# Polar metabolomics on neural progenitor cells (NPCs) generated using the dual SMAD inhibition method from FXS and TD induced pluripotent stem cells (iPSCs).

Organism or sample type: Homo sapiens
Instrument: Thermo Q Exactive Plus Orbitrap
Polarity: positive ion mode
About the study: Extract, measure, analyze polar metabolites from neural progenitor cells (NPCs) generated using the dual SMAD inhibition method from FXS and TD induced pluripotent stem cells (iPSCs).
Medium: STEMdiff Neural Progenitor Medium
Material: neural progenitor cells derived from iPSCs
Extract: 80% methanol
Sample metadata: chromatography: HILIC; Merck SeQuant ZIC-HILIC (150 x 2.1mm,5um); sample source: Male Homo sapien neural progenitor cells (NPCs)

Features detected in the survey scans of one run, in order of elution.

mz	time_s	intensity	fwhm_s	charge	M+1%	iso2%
199.033	610	1.1e5	7	-	-	-
596.186	610	1.1e5	14	-	-	-
109.029	610	9.0e4	11	-	-	-
333.058	610	8.4e4	17	-	-	-
436.866	610	6.3e4	9	-	-	-
298.993	610	6.1e4	7	-	-	-
164.008	610	5.9e4	40	-	-	-
103.087	610	4.8e4	9	-	-	-
127.039	611	5.1e5	10	-	-	-
225.016	611	3.8e5	11	-	-	-
98.985	611	3.2e5	11	-	-	-
618.324	611	2.4e5	20	-	-	-
744.082	611	2.1e5	13	1	28	-
680.925	611	1.0e5	17	-	-	-
88.039	611	9.6e4	16	-	-	-
140.011	611	8.0e4	10	-	-	-
414.161	611	7.1e4	9	-	-	-
375.114	613	1.0e5	11	-	-	-
305.001	613	9.3e4	11	-	-	-
173.129	613	4.8e4	16	-	-	-
138.091	613	4.6e4	29	-	-	-
427.095	614	5.8e5	11	1	12	-
681.069	614	1.3e5	20	-	-	-
449.077	614	1.0e5	11	-	-	-
587.110	614	6.8e4	6	-	-	-
135.067	614	4.9e4	13	-	-	-
681.354	615	1.2e5	9	-	-	-
404.203	615	1.2e5	13	-	-	-
425.044	615	1.2e5	13	-	-	-
136.039	615	7.1e4	10	-	-	-
151.087	615	6.5e4	206	-	-	-
267.159	615	5.8e4	122	-	-	-
153.066	615	5.2e4	13	-	-	-
154.123	615	3.9e4	9	-	-	-
277.103	617	5.8e5	11	1	13	-
158.045	617	3.6e5	11	-	-	-
269.077	617	2.6e5	11	-	-	-
241.082	617	2.6e5	11	-	-	-
378.187	617	1.8e5	11	-	-	-
609.189	617	1.2e5	6	-	-	-
245.077	617	1.0e5	10	-	-	-
475.203	617	9.8e4	6	-	-	-
653.152	617	9.3e4	6	-	-	-
76.274	617	7.6e4	11	-	-	-
391.182	617	7.0e4	10	-	-	-
187.000	617	6.3e4	11	-	-	-
647.144	617	6.1e4	6	-	-	-
165.091	617	5.9e4	131	-	-	-
87.538	617	5.9e4	10	-	-	-
96.056	617	5.8e4	171	-	-	-
168.138	617	5.4e4	10	-	-	-
81.616	617	5.4e4	6	-	-	-
102.055	618	4.4e5	13	-	-	-
447.039	618	1.9e5	13	-	-	-
408.161	618	1.7e5	13	-	-	-
366.150	618	1.2e5	13	-	-	-
88.040	618	1.2e5	6	-	-	-
545.003	618	1.1e5	10	-	-	-
368.093	618	9.8e4	9	-	-	-
523.021	618	9.3e4	9	-	-	-
392.166	618	8.4e4	13	-	-	-
446.117	618	8.4e4	9	-	-	-
243.074	618	8.0e4	14	-	-	-
469.021	618	7.4e4	9	-	-	-
136.112	618	6.0e4	154	-	-	-
150.103	618	5.6e4	29	-	-	-
156.150	618	5.4e4	52	-	-	-
140.071	618	4.6e4	10	-	-	-
349.062	620	1.7e5	14	-	-	-
509.155	620	1.3e5	9	-	-	-
215.154	620	7.7e4	34	-	-	-
259.957	620	5.6e4	46	-	-	-
181.122	620	4.8e4	9	-	-	-
192.033	620	4.6e4	23	-	-	-
107.086	620	4.1e4	24	-	-	-
263.087	621	3.2e5	13	-	-	-
404.025	621	7.8e4	9	-	-	-
183.149	621	4.8e4	7	-	-	-
208.982	623	6.1e4	9	-	-	-
201.123	623	4.1e4	17	-	-	-
262.139	624	1.9e5	13	-	-	-
134.118	624	1.4e5	34	-	-	-
516.426	624	6.1e4	91	-	-	-
106.087	624	4.9e4	36	-	-	-
210.149	624	3.5e4	7	-	-	-
290.146	625	2.2e5	13	-	-	-
300.983	625	1.7e5	46	-	-	-
380.858	625	1.2e5	22	-	-	-
358.876	625	5.4e4	12	-	-	-
188.128	625	4.6e4	26	-	-	-
399.890	625	4.3e4	16	-	-	-
291.082	627	4.9e5	9	-	-	-
313.064	627	2.2e5	9	-	-	-
436.866	627	6.3e4	16	-	-	-
746.098	627	5.4e4	10	-	-	-
244.033	627	5.4e4	26	-	-	-
382.865	627	4.4e4	9	-	-	-
440.825	627	4.2e4	12	-	-	-
194.154	627	4.1e4	9	-	-	-
395.087	628	6.2e5	10	1	11	-
710.363	628	3.9e5	19	-	-	-
621.569	628	3.7e5	16	-	-	-
828.255	628	3.7e5	19	-	-	-
134.045	628	2.3e5	12	-	-	-
300.892	628	1.6e5	23	-	-	-
621.068	628	1.5e5	22	-	-	-
278.910	628	1.0e5	42	-	-	-
249.072	628	9.2e4	10	-	-	-
417.069	628	7.1e4	9	-	-	-
297.916	628	4.3e4	14	-	-	-
324.217	628	4.3e4	10	-	-	-
709.647	630	3.3e5	16	1	37	-
828.589	630	2.0e5	16	-	-	-
621.819	630	1.1e5	17	-	-	-
993.704	630	1.1e5	16	-	-	-
78.881	630	4.7e4	13	-	-	-
167.082	630	4.6e4	22	-	-	-
273.189	630	4.5e4	17	-	-	-
226.123	630	4.4e4	26	-	-	-
78.897	630	4.0e4	12	-	-	-
621.443	631	4.0e5	16	-	-	-
621.318	631	3.7e5	19	-	-	-
710.507	631	2.9e5	16	-	-	-
330.073	631	2.3e5	43	-	-	-
379.916	631	1.1e5	23	-	-	-
993.906	631	8.7e4	10	-	-	-
206.055	631	7.6e4	43	-	-	-
158.922	631	6.1e4	20	-	-	-
281.939	631	5.7e4	27	-	-	-
126.128	631	5.3e4	24	-	-	-
322.874	631	5.2e4	20	-	-	-
439.882	631	4.2e4	9	-	-	-
232.170	631	3.1e4	13	-	-	-
175.144	633	6.1e5	19	1	9	-
262.907	633	2.3e5	23	-	-	-
340.081	633	1.5e5	10	-	-	-
827.754	633	1.3e5	26	-	-	-
220.925	633	1.3e5	23	-	-	-
993.504	633	1.1e5	13	-	-	-
183.975	633	6.9e4	24	-	-	-
303.921	633	6.1e4	19	-	-	-
111.075	633	5.6e4	43	-	-	-
484.276	633	5.3e4	14	-	-	-
114.128	633	4.1e4	12	-	-	-
177.113	633	3.2e4	14	-	-	-
828.088	634	4.8e5	13	3	78	-
290.098	634	9.8e4	20	-	-	-
621.944	634	7.8e4	16	-	-	-
205.004	634	7.5e4	82	-	-	-
993.304	634	6.9e4	17	-	-	-
217.950	634	5.8e4	22	-	-	-
191.093	634	4.9e4	36	-	-	-
182.093	634	4.8e4	24	-	-	-
181.097	634	4.1e4	10	-	-	-
164.930	636	1.7e5	20	-	-	-
322.965	636	5.7e4	23	-	-	-
130.123	636	5.7e4	14	-	-	-
223.955	636	5.7e4	23	-	-	-
277.967	636	4.0e4	16	-	-	-
236.149	636	3.8e4	7	-	-	-
150.066	636	3.6e4	16	-	-	-
827.921	637	3.5e5	16	-	-	-
260.020	637	9.4e4	7	-	-	-
257.006	637	6.3e4	10	-	-	-
122.060	637	4.2e4	16	-	-	-
186.008	637	4.1e4	13	-	-	-
252.144	637	3.6e4	13	-	-	-
203.007	638	4.7e5	57	1	14	-
621.193	638	3.7e5	19	2	54	-
218.984	638	1.5e5	42	-	-	-
242.999	638	6.1e4	16	-	-	-
186.222	638	5.3e4	20	-	-	-
280.984	640	6.4e4	20	-	-	-
142.061	640	5.0e4	22	-	-	-
143.118	640	5.0e4	40	-	-	-
120.056	640	3.4e4	16	-	-	-
206.152	641	2.3e5	22	2	27	-
440.187	641	1.5e5	11	-	-	-
193.108	641	5.7e4	124	-	-	-
176.143	641	5.2e4	29	-	-	-
466.013	641	4.5e4	7	-	-	-
153.066	641	4.3e4	10	-	-	-
444.031	643	2.8e5	13	-	-	-
454.203	643	2.5e5	10	-	-	-
590.090	643	1.2e5	13	-	-	-
382.182	643	1.2e5	11	-	-	-
155.118	643	7.8e4	221	-	-	-
157.170	643	5.6e4	17	-	-	-
216.123	643	4.3e4	7	-	-	-
127.050	643	4.1e4	27	-	-	-
105.074	643	3.2e4	14	-	-	-
70.571	644	8.1e4	6	-	-	-
146.165	644	8.0e4	19	-	-	-
270.315	644	4.7e4	11	-	-	-
213.148	644	4.0e4	11	-	-	-
277.103	646	6.1e5	10	1	11	-
248.076	646	3.2e5	13	-	-	-
259.092	646	1.9e5	10	-	-	-
651.115	646	1.8e5	11	-	-	-
733.106	646	1.4e5	11	-	-	-
